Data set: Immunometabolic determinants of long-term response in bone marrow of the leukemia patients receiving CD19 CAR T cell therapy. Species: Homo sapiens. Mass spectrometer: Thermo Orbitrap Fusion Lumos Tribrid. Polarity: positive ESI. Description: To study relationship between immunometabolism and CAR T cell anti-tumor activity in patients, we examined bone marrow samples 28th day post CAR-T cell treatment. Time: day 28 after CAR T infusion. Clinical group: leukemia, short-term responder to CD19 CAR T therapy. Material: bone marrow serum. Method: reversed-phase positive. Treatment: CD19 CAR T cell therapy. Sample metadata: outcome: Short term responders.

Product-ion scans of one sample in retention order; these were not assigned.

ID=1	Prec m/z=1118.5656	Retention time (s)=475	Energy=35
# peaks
1118.5649 ... 100 | 416.2130 ... 30 | 1116.1842 ... 16 | 248.1235 ... 12 | 120.0803 ... 11 | 147.0759 ... 10
136.0752 ... 9 | 1116.3169 ... 9 | 1116.0629 ... 9 | 1116.4359 ... 8 | 149.6116 ... 7 | 1082.1177 ... 6
702.3396 ... 6 | 398.2024 ... 6 | 149.6218 ... 6 | 1116.6920 ... 6 | 417.2162 ... 6 | 129.1017 ... 6
440.2130 ... 5 | 270.1442 ... 5 | 149.6013 ... 5 | 130.0493 ... 5

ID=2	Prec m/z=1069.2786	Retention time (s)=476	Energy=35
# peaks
1069.2759 ... 100 | 484.2387 ... 25 | 178.2833 ... 23 | 178.2932 ... 22 | 1067.7263 ... 19 | 913.1907 ... 17
1063.5353 ... 16 | 880.1695 ... 16 | 1059.9016 ... 13 | 1065.2574 ... 13 | 912.8566 ... 13 | 1038.5703 ... 12
1059.5502 ... 11 | 1067.6344 ... 11

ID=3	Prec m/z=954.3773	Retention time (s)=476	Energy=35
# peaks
187.1077 ... 100 | 178.2903 ... 57 | 120.0805 ... 36 | 954.3765 ... 33 | 952.4897 ... 33 | 136.0755 ... 31
952.2668 ... 24 | 937.0995 ... 17 | 129.1018 ... 15 | 934.2984 ... 14

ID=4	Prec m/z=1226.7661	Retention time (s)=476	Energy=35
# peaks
1226.7651 ... 100 | 187.1073 ... 20 | 178.2874 ... 12 | 120.0803 ... 7 | 1224.4795 ... 7 | 1200.0310 ... 6
440.2138 ... 6 | 1224.7614 ... 6 | 1131.6166 ... 6 | 1224.2695 ... 5 | 129.1017 ... 5 | 136.0751 ... 5
1220.7638 ... 4 | 1223.4502 ... 4 | 422.2023 ... 4 | 1220.3308 ... 4 | 1216.7717 ... 4 | 1163.0447 ... 4
1200.4663 ... 3 | 136.3220 ... 3 | 136.2906 ... 3 | 741.3663 ... 3 | 1217.6212 ... 3 | 1216.6223 ... 3
1222.7594 ... 3

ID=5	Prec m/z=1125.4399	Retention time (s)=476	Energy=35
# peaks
178.2868 ... 100 | 1125.4407 ... 83 | 1116.9105 ... 33 | 416.2139 ... 32 | 1031.8643 ... 22 | 1123.0562 ... 20
1115.6072 ... 20 | 1123.7819 ... 18 | 1123.1915 ... 18 | 1115.8455 ... 18 | 1100.5575 ... 16 | 1123.4407 ... 16
1114.5258 ... 15 | 120.0805 ... 14 | 1048.7125 ... 14 | 1123.9294 ... 14 | 1096.4829 ... 13 | 248.1230 ... 13
417.2174 ... 13 | 1106.0640 ... 12 | 702.3433 ... 12 | 1112.0132 ... 12

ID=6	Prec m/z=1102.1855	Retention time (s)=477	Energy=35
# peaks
1102.1837 ... 100 | 178.2870 ... 58 | 416.2133 ... 51 | 1099.9297 ... 31 | 1100.1793 ... 21 | 248.1234 ... 20
120.0803 ... 20 | 136.0753 ... 20 | 147.0760 ... 20 | 702.3402 ... 16 | 1100.4410 ... 13 | 1009.3247 ... 13
440.2125 ... 10 | 1086.8352 ... 9

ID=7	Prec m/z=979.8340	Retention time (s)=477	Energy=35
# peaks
178.2910 ... 100 | 416.2134 ... 78 | 979.8301 ... 76 | 977.9433 ... 64 | 977.8294 ... 62 | 977.7175 ... 53
120.0803 ... 47 | 136.0752 ... 44 | 978.1523 ... 43 | 977.4907 ... 38 | 976.1609 ... 37 | 248.1236 ... 36
974.8444 ... 34 | 147.0761 ... 30 | 702.3404 ... 28 | 975.1629 ... 23 | 484.2389 ... 23

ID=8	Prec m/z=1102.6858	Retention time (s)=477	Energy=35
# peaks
178.2920 ... 100 | 1102.6849 ... 86 | 416.2133 ... 84 | 1100.1846 ... 53 | 1100.0548 ... 46 | 248.1236 ... 39
178.2821 ... 39 | 120.0803 ... 30 | 147.0758 ... 28 | 1099.9351 ... 27 | 136.0751 ... 23 | 1095.5164 ... 22
129.1017 ... 21 | 398.2037 ... 20

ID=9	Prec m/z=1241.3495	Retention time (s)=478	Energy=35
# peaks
1241.3450 ... 100 | 178.2904 ... 23 | 288.1551 ... 21 | 440.2127 ... 9 | 1238.7700 ... 8 | 120.0803 ... 7
1234.6256 ... 7 | 169.0967 ... 7 | 136.0752 ... 6 | 129.1018 ... 6 | 1234.4463 ... 5 | 141.1017 ... 5
1239.3461 ... 5 | 1239.4974 ... 5 | 270.1441 ... 5 | 137.9098 ... 5 | 1236.4985 ... 4 | 1238.9152 ... 4
1223.2208 ... 4 | 1236.9076 ... 4 | 137.8940 ... 4 | 1199.7119 ... 3

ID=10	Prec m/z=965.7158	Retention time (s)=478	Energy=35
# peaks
178.2875 ... 100 | 963.8173 ... 49 | 963.4777 ... 35 | 288.1552 ... 33 | 965.7136 ... 31 | 962.9603 ... 30
963.9378 ... 30 | 962.2265 ... 29 | 956.0532 ... 27 | 964.0475 ... 27 | 120.0803 ... 23 | 136.0752 ... 18
927.4806 ... 18 | 129.1018 ... 15 | 946.4983 ... 15 | 961.3890 ... 15 | 926.6948 ... 15 | 954.5950 ... 14
910.8353 ... 13 | 925.9001 ... 13

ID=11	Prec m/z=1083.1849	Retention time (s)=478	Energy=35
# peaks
1083.1864 ... 100 | 416.2136 ... 78 | 120.0803 ... 30 | 147.0759 ... 30 | 1080.9384 ... 30 | 1080.6863 ... 30
248.1236 ... 30 | 178.2905 ... 28 | 136.0752 ... 28 | 1081.0608 ... 22 | 1080.8060 ... 21 | 702.3409 ... 17
1080.5586 ... 16

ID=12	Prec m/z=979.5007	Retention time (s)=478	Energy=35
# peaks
979.4966 ... 100 | 416.2135 ... 99 | 977.9418 ... 80 | 120.0803 ... 74 | 977.8303 ... 71 | 977.7172 ... 70
149.6170 ... 55 | 149.6066 ... 53 | 136.0753 ... 49 | 248.1237 ... 43 | 149.6272 ... 39 | 977.6055 ... 37
972.9926 ... 36 | 966.0749 ... 36 | 147.0760 ... 36 | 951.2590 ... 34 | 149.5969 ... 31 | 976.1590 ... 31
702.3389 ... 29

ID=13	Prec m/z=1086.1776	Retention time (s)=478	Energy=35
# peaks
1086.1765 ... 100 | 178.2906 ... 78 | 288.1550 ... 59 | 120.0803 ... 31 | 1083.9244 ... 31 | 1084.0474 ... 28
1084.1782 ... 26 | 1083.7987 ... 23 | 136.0752 ... 19 | 440.2137 ... 14 | 1081.6819 ... 14 | 1080.5417 ... 12

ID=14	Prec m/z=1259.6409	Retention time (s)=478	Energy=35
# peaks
1259.6375 ... 100 | 416.2131 ... 18 | 248.1233 ... 8 | 440.2128 ... 6 | 129.1018 ... 6 | 178.2891 ... 6
120.0803 ... 5 | 1257.2118 ... 5 | 1257.6356 ... 5 | 1257.0632 ... 5 | 136.0752 ... 4 | 1248.6443 ... 4
270.1443 ... 4 | 147.0759 ... 4 | 1257.3459 ... 4 | 417.2161 ... 4 | 139.9583 ... 4 | 398.2027 ... 4
169.0965 ... 3 | 139.9422 ... 3 | 1235.7865 ... 3 | 1257.4949 ... 3 | 1233.9277 ... 3 | 1221.2040 ... 3
139.9267 ... 3 | 139.9741 ... 3 | 1248.3193 ... 3 | 1253.3496 ... 2

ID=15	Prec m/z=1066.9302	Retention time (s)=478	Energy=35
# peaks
1066.9320 ... 100 | 288.1553 ... 69 | 178.2902 ... 34 | 1065.0529 ... 31 | 120.0803 ... 30 | 1064.5540 ... 26
1064.6805 ... 25 | 136.0753 ... 24 | 1064.9313 ... 22 | 1064.8053 ... 21 | 1065.1820 ... 20 | 574.2827 ... 15
270.1443 ... 14 | 169.0967 ... 14 | 129.1018 ... 12 | 1052.1715 ... 12

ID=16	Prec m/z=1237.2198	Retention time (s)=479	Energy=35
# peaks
1237.2065 ... 100 | 416.2131 ... 42 | 178.2912 ... 26 | 248.1235 ... 20 | 129.1018 ... 12 | 440.2131 ... 12
136.0752 ... 12 | 120.0802 ... 12 | 398.2024 ... 11 | 137.5142 ... 9 | 1231.6354 ... 8 | 1235.0688 ... 8
137.5300 ... 8 | 1230.7803 ... 8 | 147.0761 ... 8 | 270.1443 ... 7 | 1235.4869 ... 7 | 1235.6232 ... 7
1231.4794 ... 7 | 137.4981 ... 7 | 1231.3505 ... 6 | 1233.3396 ... 6 | 702.3409 ... 6 | 169.0966 ... 6
1235.3545 ... 6 | 422.2030 ... 6 | 1227.6307 ... 6 | 137.5460 ... 6

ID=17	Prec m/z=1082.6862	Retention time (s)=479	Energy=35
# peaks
178.2861 ... 100 | 416.2132 ... 99 | 1080.8042 ... 65 | 1082.6820 ... 61 | 1080.9333 ... 53 | 120.0803 ... 44
1081.0576 ... 38 | 1080.5591 ... 36 | 147.0760 ... 34 | 248.1234 ... 32 | 136.0751 ... 30 | 1080.4298 ... 29
702.3409 ... 24 | 129.1019 ... 22 | 1080.6824 ... 22 | 440.2121 ... 22

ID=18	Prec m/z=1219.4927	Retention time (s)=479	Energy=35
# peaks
1219.4927 ... 100 | 288.1554 ... 15 | 120.0804 ... 6 | 169.0968 ... 6 | 136.0753 ... 5 | 129.1019 ... 5
440.2142 ... 5 | 1217.2041 ... 4 | 270.1446 ... 4 | 141.1019 ... 4 | 135.4815 ... 4 | 135.4974 ... 3
422.2041 ... 3 | 1217.0594 ... 3 | 1217.3494 ... 3 | 1203.6305 ... 3 | 135.5133 ... 3 | 135.4657 ... 3
135.4498 ... 3 | 1217.7836 ... 3 | 1213.3522 ... 2 | 1212.6310 ... 2 | 289.1584 ... 2 | 1216.7777 ... 2
1216.9164 ... 2 | 1034.5177 ... 2 | 1133.5852 ... 2 | 1217.9647 ... 2

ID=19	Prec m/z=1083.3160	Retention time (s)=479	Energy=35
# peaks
416.2132 ... 100 | 1083.3130 ... 92 | 178.2922 ... 85 | 120.0803 ... 52 | 248.1234 ... 47 | 136.0752 ... 37
178.2821 ... 37 | 147.0759 ... 32 | 1080.1707 ... 31 | 1080.8064 ... 31 | 1050.1387 ... 28 | 702.3395 ... 28
1080.6814 ... 27 | 1081.0604 ... 27 | 129.1017 ... 25 | 138.0545 ... 24 | 398.2023 ... 23 | 1081.1796 ... 22
440.2132 ... 22

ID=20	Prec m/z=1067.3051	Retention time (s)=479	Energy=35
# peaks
1067.3043 ... 100 | 288.1549 ... 88 | 178.2890 ... 73 | 1064.6764 ... 58 | 120.0803 ... 48 | 136.0752 ... 42
1064.8000 ... 41 | 1064.9321 ... 35 | 1064.5509 ... 29 | 574.2809 ... 25 | 440.2135 ... 20 | 1065.1747 ... 19
1065.2917 ... 19

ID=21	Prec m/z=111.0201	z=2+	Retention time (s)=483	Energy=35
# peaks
88.5029 ... 100 | 116.9616 ... 43 | 42.0337 ... 32 | 88.0039 ... 21 | 43.0177 ... 18 | 178.2906 ... 18
100.0108 ... 18 | 115.9637 ... 14 | 79.4976 ... 11 | 97.0092 ... 9 | 55.0540 ... 8 | 75.9351 ... 7
97.5081 ... 7 | 133.9743 ... 6 | 113.9632 ... 6 | 134.9722 ... 5 | 99.5119 ... 5 | 87.0037 ... 4
93.9456 ... 4 | 93.0696 ... 3

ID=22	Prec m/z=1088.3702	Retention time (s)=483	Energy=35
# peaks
416.2138 ... 100 | 248.1237 ... 39 | 120.0804 ... 35 | 702.3406 ... 33 | 136.0752 ... 32 | 147.0760 ... 30
398.2032 ... 21 | 1088.3699 ... 17 | 417.2172 ... 15 | 1085.5658 ... 15 | 130.0494 ... 14 | 270.1446 ... 13
1083.4335 ... 13 | 1086.6130 ... 13 | 1086.2434 ... 13 | 944.4670 ... 11 | 815.4238 ... 11 | 556.2714 ... 11
1084.7703 ... 10 | 1083.7008 ... 10 | 703.3429 ... 9 | 684.3303 ... 9 | 645.3207 ... 9 | 1084.5594 ... 9
1086.7697 ... 8

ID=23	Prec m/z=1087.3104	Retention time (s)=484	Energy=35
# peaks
416.2131 ... 100 | 178.2897 ... 80 | 120.0803 ... 38 | 248.1235 ... 37 | 702.3400 ... 35 | 147.0759 ... 27
136.0751 ... 24 | 1084.6206 ... 20 | 398.2024 ... 17 | 417.2163 ... 16 | 1085.0505 ... 16 | 130.0495 ... 14
1084.3047 ... 13 | 1082.3628 ... 13 | 1079.1633 ... 12 | 684.3292 ... 12 | 1085.1874 ... 12 | 1072.6865 ... 12

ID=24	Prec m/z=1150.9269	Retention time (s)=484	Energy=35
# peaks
416.2131 ... 100 | 288.1549 ... 100 | 178.2929 ... 49 | 1147.9323 ... 49 | 120.0803 ... 47 | 136.0752 ... 43
702.3409 ... 42 | 147.0759 ... 38 | 178.2829 ... 36 | 270.1444 ... 34 | 1148.7203 ... 26 | 1149.1208 ... 25
1148.1713 ... 25 | 248.1235 ... 24 | 398.2029 ... 22 | 1136.0433 ... 22 | 574.2823 ... 22 | 1145.5258 ... 20
1143.8000 ... 20 | 556.2707 ... 19 | 417.2168 ... 19

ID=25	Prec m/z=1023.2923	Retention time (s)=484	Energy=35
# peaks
416.2132 ... 100 | 178.2918 ... 64 | 120.0803 ... 55 | 248.1235 ... 42 | 147.0759 ... 41 | 136.0752 ... 38
702.3403 ... 36 | 1021.5270 ... 30 | 1021.3441 ... 22 | 398.2024 ... 21 | 417.2157 ... 20 | 178.2820 ... 18
1019.6218 ... 18 | 1017.1699 ... 18 | 684.3273 ... 17 | 1017.8062 ... 15 | 1014.2642 ... 15 | 130.0493 ... 15
1020.9912 ... 14 | 703.3430 ... 13

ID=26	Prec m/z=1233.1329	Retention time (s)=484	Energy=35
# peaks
1233.1367 ... 100 | 416.2132 ... 79 | 288.1549 ... 77 | 178.2841 ... 35 | 120.0803 ... 26 | 248.1234 ... 26
1227.7976 ... 25 | 702.3407 ... 23 | 178.2941 ... 22 | 136.0752 ... 21 | 398.2030 ... 20 | 1228.2109 ... 18
1230.4849 ... 18 | 270.1445 ... 17 | 1230.2731 ... 17 | 169.0964 ... 16 | 147.0760 ... 16 | 137.0291 ... 15
1230.1313 ... 15 | 137.0210 ... 14 | 1222.6301 ... 14 | 137.0131 ... 13 | 1228.0399 ... 13 | 1225.2728 ... 13
137.0448 ... 12 | 1224.6334 ... 12 | 137.0528 ... 12

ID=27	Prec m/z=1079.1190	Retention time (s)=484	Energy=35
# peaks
416.2134 ... 100 | 178.2893 ... 100 | 288.1549 ... 84 | 120.0803 ... 70 | 136.0752 ... 54 | 1076.2450 ... 36
248.1233 ... 35 | 702.3408 ... 32 | 270.1443 ... 29 | 169.0966 ... 26 | 147.0760 ... 26 | 1076.9301 ... 25
417.2168 ... 24 | 687.3661 ... 22 | 556.2702 ... 21 | 574.2825 ... 20 | 1071.6251 ... 19 | 1075.8721 ... 19

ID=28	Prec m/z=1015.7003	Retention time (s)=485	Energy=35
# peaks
178.2889 ... 100 | 288.1550 ... 60 | 416.2131 ... 51 | 136.0753 ... 40 | 120.0803 ... 40 | 1015.6872 ... 38
1012.6322 ... 23 | 248.1235 ... 20 | 574.2809 ... 17 | 147.0759 ... 17 | 702.3401 ... 16 | 556.2722 ... 15
1013.7765 ... 14

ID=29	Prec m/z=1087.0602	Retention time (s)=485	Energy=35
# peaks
416.2131 ... 100 | 178.2852 ... 77 | 702.3405 ... 36 | 120.0804 ... 35 | 248.1235 ... 34 | 136.0753 ... 34
147.0759 ... 30 | 398.2022 ... 25 | 1084.3839 ... 21 | 1083.4265 ... 20 | 178.2950 ... 18 | 1080.7350 ... 17
703.3430 ... 17 | 130.0495 ... 16 | 1083.5697 ... 16 | 1082.8646 ... 15 | 417.2162 ... 14

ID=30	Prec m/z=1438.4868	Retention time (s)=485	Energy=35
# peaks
416.2133 ... 100 | 288.1551 ... 81 | 270.1442 ... 33 | 248.1234 ... 32 | 149.6089 ... 27 | 169.0967 ... 24
149.6193 ... 22 | 1435.2373 ... 21 | 1432.7354 ... 20 | 398.2027 ... 20 | 702.3397 ... 19 | 417.2161 ... 18
159.8391 ... 17 | 147.0760 ... 16 | 149.5990 ... 15 | 120.0803 ... 15 | 149.6292 ... 14 | 159.8299 ... 14
1431.1179 ... 14 | 1432.4901 ... 13 | 159.8484 ... 13 | 1433.5629 ... 13 | 1434.9678 ... 13 | 1428.7380 ... 12
1427.0286 ... 12 | 159.8578 ... 12 | 1424.8887 ... 12 | 1428.3109 ... 12

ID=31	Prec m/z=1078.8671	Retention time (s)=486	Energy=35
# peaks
416.2131 ... 100 | 288.1550 ... 95 | 149.6158 ... 75 | 120.0804 ... 68 | 136.0751 ... 62 | 149.6054 ... 62
1077.2289 ... 47 | 1071.6772 ... 44 | 149.6255 ... 44 | 1074.3978 ... 39 | 270.1440 ... 36 | 702.3427 ... 35
1073.2808 ... 33 | 149.5958 ... 33 | 1069.9874 ... 32 | 1076.4249 ... 30 | 1074.6285 ... 30 | 1073.7920 ... 30

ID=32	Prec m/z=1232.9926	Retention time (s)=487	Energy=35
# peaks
178.2906 ... 100 | 416.2131 ... 74 | 288.1550 ... 71 | 1228.7874 ... 45 | 1230.9034 ... 34 | 1230.3275 ... 27
270.1444 ... 25 | 1229.9790 ... 23 | 136.0753 ... 22 | 248.1232 ... 22 | 1229.6187 ... 22 | 120.0802 ... 21
169.0968 ... 19 | 702.3411 ... 19 | 398.2033 ... 18 | 1228.0735 ... 17 | 1218.2943 ... 17 | 147.0760 ... 16

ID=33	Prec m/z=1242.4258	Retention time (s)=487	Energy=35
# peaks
416.2133 ... 100 | 1242.4274 ... 45 | 248.1233 ... 32 | 702.3409 ... 28 | 147.0758 ... 23 | 178.2861 ... 20
398.2028 ... 19 | 417.2161 ... 17 | 120.0803 ... 15 | 1240.2483 ... 13 | 944.4666 ... 12 | 270.1439 ... 12
136.0752 ... 11 | 684.3303 ... 10 | 815.4243 ... 10 | 130.0494 ... 10 | 1238.4838 ... 9 | 1233.1542 ... 9
1238.2260 ... 9 | 1237.2001 ... 9 | 1239.3406 ... 9 | 138.0294 ... 8 | 1237.3903 ... 8 | 703.3418 ... 8

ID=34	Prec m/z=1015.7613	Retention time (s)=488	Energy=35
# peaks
178.2849 ... 100 | 416.2132 ... 73 | 120.0803 ... 70 | 288.1551 ... 69 | 136.0752 ... 60 | 178.2947 ... 36
1013.8389 ... 30 | 270.1441 ... 29 | 248.1235 ... 27 | 1014.0513 ... 27 | 1012.3537 ... 26 | 702.3397 ... 24
1013.4515 ... 23 | 556.2704 ... 23 | 1007.2413 ... 22 | 417.2164 ... 21 | 574.2802 ... 21 | 147.0759 ... 21

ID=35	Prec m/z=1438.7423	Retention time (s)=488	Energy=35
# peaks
416.2136 ... 100 | 288.1549 ... 68 | 1434.7317 ... 28 | 270.1443 ... 22 | 149.6179 ... 21 | 169.0966 ... 20
248.1234 ... 20 | 398.2028 ... 19 | 1433.8877 ... 19 | 149.6073 ... 19 | 417.2166 ... 18 | 1435.1528 ... 17
1437.0559 ... 15 | 1434.9216 ... 15 | 1432.6613 ... 15 | 1429.8512 ... 15 | 702.3413 ... 14 | 149.6277 ... 13
159.8392 ... 13 | 1414.5714 ... 13 | 1434.4247 ... 13 | 149.5975 ... 12 | 159.8579 ... 12 | 147.0761 ... 12
1436.2494 ... 12 | 159.8668 ... 11 | 159.8486 ... 11 | 1404.2034 ... 11

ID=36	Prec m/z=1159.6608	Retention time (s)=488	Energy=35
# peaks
416.2135 ... 100 | 178.2851 ... 58 | 248.1237 ... 42 | 120.0804 ... 31 | 702.3412 ... 30 | 147.0759 ... 26
417.2169 ... 23 | 136.0752 ... 19 | 398.2030 ... 19 | 1156.6495 ... 18 | 1157.1272 ... 16 | 684.3293 ... 16
130.0494 ... 15 | 178.2949 ... 15 | 703.3428 ... 15 | 645.3201 ... 14 | 1155.7233 ... 12 | 1152.2983 ... 12
815.4266 ... 11

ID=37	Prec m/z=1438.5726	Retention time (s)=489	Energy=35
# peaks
416.2134 ... 100 | 288.1552 ... 72 | 248.1236 ... 26 | 270.1446 ... 25 | 149.6112 ... 23 | 149.6214 ... 21
1434.8308 ... 20 | 169.0966 ... 18 | 159.8486 ... 18 | 417.2164 ... 17 | 149.6011 ... 16 | 159.8577 ... 16
159.8394 ... 15 | 702.3392 ... 15 | 1433.9261 ... 15 | 398.2029 ... 14 | 159.8300 ... 14 | 1428.9104 ... 14
1435.4010 ... 14 | 159.8671 ... 13 | 147.0760 ... 13 | 159.8207 ... 12 | 149.6313 ... 12 | 1433.4856 ... 11
1413.0436 ... 11 | 1433.7271 ... 11 | 1431.4484 ... 11 | 1428.5760 ... 11

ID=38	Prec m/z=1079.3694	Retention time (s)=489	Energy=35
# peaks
416.2135 ... 100 | 178.2920 ... 97 | 288.1551 ... 82 | 120.0803 ... 70 | 1076.8687 ... 58 | 136.0753 ... 48
1075.9780 ... 42 | 1076.1218 ... 40 | 147.0759 ... 37 | 178.2821 ... 37 | 1077.7991 ... 34 | 248.1234 ... 31
1074.4326 ... 29 | 270.1448 ... 28 | 1069.3556 ... 27 | 398.2023 ... 27

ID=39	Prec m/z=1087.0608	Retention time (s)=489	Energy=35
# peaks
416.2136 ... 100 | 178.2920 ... 54 | 248.1238 ... 38 | 147.0760 ... 36 | 702.3403 ... 34 | 120.0804 ... 34
136.0753 ... 32 | 1082.6786 ... 25 | 178.2821 ... 23 | 398.2027 ... 23 | 417.2166 ... 21 | 1084.3068 ... 18
1085.4016 ... 18 | 1081.0598 ... 15 | 1082.3148 ... 14 | 1080.5404 ... 14

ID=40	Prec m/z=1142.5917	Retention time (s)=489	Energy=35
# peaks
288.1550 ... 100 | 1142.5945 ... 57 | 149.6139 ... 45 | 120.0804 ... 36 | 149.6241 ... 31 | 136.0752 ... 31
149.6037 ... 30 | 1139.4468 ... 27 | 1139.9240 ... 26 | 1138.3690 ... 24 | 1101.9915 ... 23 | 574.2819 ... 22
1140.1014 ... 22 | 1139.7100 ... 22 | 270.1441 ... 20 | 149.5942 ... 20 | 1136.5164 ... 20 | 149.6334 ... 18
1136.7206 ... 18 | 1136.1274 ... 17 | 289.1580 ... 17 | 1140.2587 ... 17

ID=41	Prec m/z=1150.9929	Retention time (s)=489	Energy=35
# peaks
178.2874 ... 100 | 416.2132 ... 75 | 288.1551 ... 65 | 120.0803 ... 40 | 136.0752 ... 35 | 1147.7878 ... 34
1144.8506 ... 30 | 1148.7274 ... 25 | 248.1236 ... 25 | 147.0760 ... 22 | 1144.3910 ... 20 | 702.3398 ... 20
1063.8219 ... 20 | 1146.6599 ... 20 | 1149.1224 ... 19 | 270.1440 ... 18 | 1146.0695 ... 18 | 398.2031 ... 18
1147.1702 ... 17

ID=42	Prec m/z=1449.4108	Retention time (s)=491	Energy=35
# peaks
416.2137 ... 100 | 248.1236 ... 47 | 129.1018 ... 25 | 120.0803 ... 24 | 147.0759 ... 22 | 398.2029 ... 22
136.0753 ... 20 | 417.2162 ... 20 | 270.1445 ... 20 | 178.2838 ... 17 | 169.0966 ... 16 | 1444.3180 ... 14
130.0494 ... 14 | 178.2937 ... 13 | 230.1131 ... 13 | 141.1018 ... 11 | 1441.6753 ... 10 | 161.0342 ... 9
161.0435 ... 9 | 161.0249 ... 9 | 1447.7388 ... 8 | 702.3395 ... 8 | 1443.2640 ... 8 | 1441.4207 ... 8
161.0527 ... 8 | 1445.7378 ... 8 | 161.0155 ... 8 | 440.2136 ... 8

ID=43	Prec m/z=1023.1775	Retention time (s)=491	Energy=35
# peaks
416.2132 ... 100 | 702.3408 ... 48 | 120.0803 ... 44 | 147.0759 ... 42 | 248.1236 ... 38 | 136.0753 ... 34
1018.0536 ... 29 | 417.2161 ... 24 | 1019.8817 ... 23 | 398.2029 ... 22 | 1019.2847 ... 21 | 1020.9747 ... 19
1017.9286 ... 19 | 178.2866 ... 18 | 1018.7086 ... 18 | 1021.1205 ... 18 | 1021.5289 ... 17 | 684.3284 ... 17

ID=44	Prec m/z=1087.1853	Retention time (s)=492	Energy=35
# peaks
416.2132 ... 100 | 178.2901 ... 99 | 248.1236 ... 37 | 120.0803 ... 31 | 702.3400 ... 31 | 147.0760 ... 31
136.0753 ... 30 | 1076.1431 ... 25 | 1083.8113 ... 22 | 417.2168 ... 20 | 398.2026 ... 19 | 1083.5553 ... 18
1075.2439 ... 18 | 1085.1862 ... 18 | 1080.6764 ... 17 | 270.1438 ... 15 | 1080.4867 ... 14

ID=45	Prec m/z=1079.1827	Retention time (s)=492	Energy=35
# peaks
416.2135 ... 100 | 288.1550 ... 78 | 120.0804 ... 70 | 178.2888 ... 58 | 136.0752 ... 51 | 1077.6151 ... 44
702.3411 ... 34 | 147.0759 ... 32 | 1076.6385 ... 30 | 270.1445 ... 30 | 398.2027 ... 24 | 248.1237 ... 24
556.2717 ... 23 | 169.0967 ... 21 | 1076.2985 ... 21 | 417.2154 ... 20 | 1068.4821 ... 20

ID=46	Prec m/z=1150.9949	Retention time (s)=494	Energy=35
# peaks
416.2133 ... 100 | 288.1549 ... 93 | 178.2836 ... 47 | 120.0803 ... 44 | 136.0752 ... 37 | 1143.0648 ... 34
178.2944 ... 32 | 248.1234 ... 30 | 270.1441 ... 29 | 702.3410 ... 28 | 1148.1769 ... 26 | 1148.7485 ... 26
398.2025 ... 24 | 147.0759 ... 23 | 1148.3463 ... 23 | 169.0965 ... 22 | 1145.4048 ... 22 | 127.8939 ... 19
1144.1881 ... 19 | 1141.4082 ... 19 | 1149.1858 ... 18 | 1147.9957 ... 18

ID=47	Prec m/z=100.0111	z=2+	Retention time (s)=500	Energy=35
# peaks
149.6134 ... 100 | 149.6030 ... 72 | 55.0540 ... 71 | 149.6234 ... 69 | 43.0177 ... 68 | 58.0285 ... 62
44.0129 ... 62 | 55.0176 ... 43 | 149.5935 ... 40 | 72.0441 ... 37 | 149.6333 ... 34 | 56.0493 ... 25
83.0125 ... 25 | 149.5853 ... 23 | 149.5757 ... 22 | 77.0415 ... 22 | 178.2877 ... 21 | 69.0332 ... 21
82.0286 ... 19 | 149.6417 ... 18 | 44.0493 ... 18 | 72.0805 ... 17 | 58.0649 ... 17 | 149.6689 ... 17
44.0210 ... 16 | 82.0650 ... 16 | 83.0853 ... 15 | 41.0385 ... 15

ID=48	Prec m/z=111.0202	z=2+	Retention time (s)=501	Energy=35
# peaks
88.5029 ... 100 | 116.9616 ... 45 | 100.0108 ... 44 | 97.5081 ... 30 | 42.0337 ... 26 | 134.9721 ... 19
43.0177 ... 12 | 75.9351 ... 9 | 97.0092 ... 9 | 115.9638 ... 6 | 55.0540 ... 5 | 157.9880 ... 5
93.9456 ... 4 | 133.9742 ... 3 | 88.0040 ... 3 | 93.0696 ... 3 | 58.9324 ... 3

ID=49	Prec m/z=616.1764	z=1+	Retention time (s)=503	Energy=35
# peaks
616.1756 ... 100 | 557.1619 ... 64 | 498.1488 ... 40

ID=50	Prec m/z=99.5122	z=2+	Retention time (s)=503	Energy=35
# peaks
55.0540 ... 100 | 43.0177 ... 91 | 58.0285 ... 85 | 44.0129 ... 73 | 72.0440 ... 45 | 178.2913 ... 43
44.0494 ... 38 | 72.0806 ... 32 | 55.0177 ... 31 | 83.0125 ... 30 | 56.0493 ... 28 | 83.0854 ... 26
69.0333 ... 25 | 58.0650 ... 25 | 77.0415 ... 24 | 50.7249 ... 22 | 68.9943 ... 21 | 82.0650 ... 20
141.9404 ... 19 | 81.0698 ... 18 | 57.0697 ... 18 | 59.0310 ... 16 | 133.4658 ... 15 | 61.3173 ... 15
117.7426 ... 15 | 47.4661 ... 14 | 41.0385 ... 14 | 40.9834 ... 13

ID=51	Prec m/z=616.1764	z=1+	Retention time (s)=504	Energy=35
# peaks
559.1691 ... 100 | 499.1499 ... 45 | 447.3412 ... 41 | 274.3061 ... 38 | 234.8384 ... 37 | 85.1136 ... 34
123.9180 ... 32 | 107.9348 ... 31
